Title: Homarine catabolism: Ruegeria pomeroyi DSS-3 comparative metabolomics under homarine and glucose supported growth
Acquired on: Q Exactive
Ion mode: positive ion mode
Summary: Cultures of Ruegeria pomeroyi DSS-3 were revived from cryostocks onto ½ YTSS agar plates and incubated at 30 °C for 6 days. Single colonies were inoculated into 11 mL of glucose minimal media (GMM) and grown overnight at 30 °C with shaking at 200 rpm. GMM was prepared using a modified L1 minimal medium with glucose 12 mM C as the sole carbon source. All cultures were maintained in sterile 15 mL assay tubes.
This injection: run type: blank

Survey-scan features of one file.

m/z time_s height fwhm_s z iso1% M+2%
126.1028 1498 4.2e6 4 1 7 -
111.0920 1498 3.8e6 4 - - -
128.1184 1498 3.6e6 4 - - -
117.1025 1498 3.3e6 4 1 6 -
76.0400 1498 1.6e6 4 - - -
142.0976 1498 1.5e6 4 - - -
97.0765 1498 1.4e6 4 - - -
100.0874 1498 1.2e6 4 - - -
140.0819 1498 1.1e6 43 - - -
109.0764 1498 1.0e6 4 - - -
139.0979 1498 6.2e5 4 - - -
167.1292 1498 6.0e5 4 - - -
158.0925 1498 5.4e5 4 - - -
88.0956 1498 5.0e5 3 - - -
169.1448 1498 4.8e5 6 - - -
122.0715 1498 4.6e5 56 - - -
150.1026 1498 4.2e5 4 - - -
165.1135 1498 3.9e5 4 - - -
156.1132 1498 3.8e5 4 - - -
154.0975 1498 3.7e5 4 - - -
183.1242 1498 3.2e5 4 - - -
168.1131 1498 3.1e5 4 - - -
86.0845 1498 3.0e5 28 - - -
152.1183 1498 3.0e5 4 - - -
181.1084 1498 2.9e5 4 - - -
153.1135 1498 2.8e5 4 - - -
151.0979 1498 2.7e5 8 - - -
172.1080 1498 2.6e5 4 - - -
130.1340 1498 2.6e5 5 - - -
140.1183 1498 2.6e5 5 - - -
141.1134 1498 2.6e5 4 - - -
138.1027 1498 2.5e5 4 - - -
169.1083 1498 2.4e5 4 - - -
158.1288 1498 2.3e5 4 - - -
171.1240 1498 2.0e5 4 - - -
157.0972 1498 1.9e5 4 - - -
149.0921 1498 1.8e5 5 - - -
